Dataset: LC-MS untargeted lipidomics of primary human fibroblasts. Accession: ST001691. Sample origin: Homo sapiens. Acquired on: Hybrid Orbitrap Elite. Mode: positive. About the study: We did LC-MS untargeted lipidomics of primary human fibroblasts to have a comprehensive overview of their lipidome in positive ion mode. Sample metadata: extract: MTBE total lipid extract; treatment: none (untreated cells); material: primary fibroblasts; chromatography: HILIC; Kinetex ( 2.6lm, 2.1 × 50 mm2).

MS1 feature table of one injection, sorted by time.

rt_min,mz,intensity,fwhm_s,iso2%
3.83,590.401,5.3e3,6,-
3.83,366.264,4.4e3,19,-
3.83,332.213,4.2e3,7,-
3.85,283.175,5.2e3,16,-
3.85,709.514,4.3e3,5,-
3.86,430.316,6.9e3,8,-
3.86,759.222,6.5e3,12,-
3.86,314.916,3.7e3,6,-
3.87,980.701,8.3e3,6,-
3.87,645.466,5.7e3,12,-
3.87,328.233,5.3e3,12,-
3.87,386.338,4.9e3,8,-
3.87,253.131,4.8e3,16,-
3.87,413.338,3.8e3,5,-
3.87,388.306,3.2e3,9,-
3.89,217.107,1.1e4,7,-
3.89,303.884,8.4e3,35,-
3.89,316.914,6.2e3,5,-
3.89,280.163,5.6e3,7,-
3.89,329.194,5.1e3,12,-
3.89,228.269,5.0e3,5,-
3.89,220.206,4.4e3,9,-
3.90,379.271,8.8e3,4,-
3.90,1024.727,5.7e3,7,-
3.90,396.332,5.7e3,5,-
3.90,346.154,5.7e3,30,-
3.90,496.421,5.2e3,10,-
3.90,767.971,3.3e3,7,-
3.92,287.078,9.1e3,10,-
3.93,327.898,7.9e3,32,-
3.93,444.380,5.7e3,12,-
3.93,409.054,4.3e3,7,-
3.94,309.063,7.5e3,9,-
3.94,523.855,4.7e3,14,-
3.94,421.346,3.9e3,6,-
3.94,427.317,3.9e3,7,-
3.96,441.332,7.9e3,29,-
3.96,261.131,5.6e3,6,-
3.96,400.071,5.2e3,13,-
3.96,610.577,4.7e3,5,-
